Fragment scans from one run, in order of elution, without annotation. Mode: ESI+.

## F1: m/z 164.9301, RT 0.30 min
m/z|I(rel) (%)
164.9308|100
62.9822|33
120.9991|11
147.0156|8
52.9045|2

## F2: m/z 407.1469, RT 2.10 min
m/z|I(rel) (%)
407.1471|100
390.1209|23
96.0556|19
335.1140|17
121.0498|13
365.1240|11
86.0966|9
60.0563|7
84.0330|7
99.9785|6

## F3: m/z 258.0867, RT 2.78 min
m/z|I(rel) (%)
136.0506|100
258.0872|19

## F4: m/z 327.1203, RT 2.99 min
m/z|I(rel) (%)
257.1031|100
327.1199|85
135.0664|37
205.0831|3

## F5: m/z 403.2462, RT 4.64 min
m/z|I(rel) (%)
403.2455|100
131.0854|13
105.0698|13
385.2352|13
67.0546|12
95.0856|11
117.0701|10
93.0701|10
81.0701|10
129.0693|8
157.1018|8
91.0541|7
107.0855|7
145.1012|6
119.0858|6
69.0701|6
143.0858|6
223.9704|6
121.1011|6
79.0544|5
339.9184|5
223.2496|5

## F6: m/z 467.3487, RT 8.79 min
m/z|I(rel) (%)
176.9926|100
120.9662|63
191.1800|60
233.0674|40

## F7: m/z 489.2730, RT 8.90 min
m/z|I(rel) (%)
489.2685|100
124.9376|48
182.9789|8
316.8940|6

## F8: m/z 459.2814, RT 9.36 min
m/z|I(rel) (%)
459.2813|100
55.0547|15
95.0854|14
441.2732|12
69.0700|12
104.9682|10
385.7951|8
81.0699|8
91.8702|8
122.9780|8
236.1277|7
124.9479|6
53.0289|6
52.9524|5

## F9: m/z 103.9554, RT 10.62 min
m/z|I(rel) (%)
62.9294|100
60.0812|3
76.8722|2

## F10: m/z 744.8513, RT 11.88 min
m/z|I(rel) (%)
200.9522|100
64.9778|47
336.9265|23
404.9122|6
226.9510|5
112.1193|4
537.3106|4
482.9419|3

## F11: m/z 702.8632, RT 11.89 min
m/z|I(rel) (%)
226.9515|100
158.9641|61
90.9767|50
362.9255|12
257.8028|6
196.8901|5
234.7630|5
91.9093|5
160.8654|5
105.9089|4

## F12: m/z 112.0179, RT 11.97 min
m/z|I(rel) (%)
89.0020|100
70.9421|66
88.9524|46
98.0072|42
106.9629|11
88.0043|5
79.9966|3
97.0095|2

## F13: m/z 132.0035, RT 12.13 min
m/z|I(rel) (%)
72.9374|100
90.9477|74
113.9637|67
122.0192|27
88.0043|21
108.9583|19
99.0032|13
62.9294|12
90.9033|12
97.0094|11
121.9660|10
89.0020|8
115.9641|3
98.0072|3
73.0287|2

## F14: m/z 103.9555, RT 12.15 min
m/z|I(rel) (%)
97.0076|100
62.9295|29
78.9972|15
99.0032|9
60.9869|6
58.0656|3

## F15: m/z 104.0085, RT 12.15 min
m/z|I(rel) (%)
97.0076|100
62.9295|27
78.9972|13
99.0033|8
60.9869|5
58.0656|3

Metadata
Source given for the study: environmental samples
Instrument: Q Exactive
Method: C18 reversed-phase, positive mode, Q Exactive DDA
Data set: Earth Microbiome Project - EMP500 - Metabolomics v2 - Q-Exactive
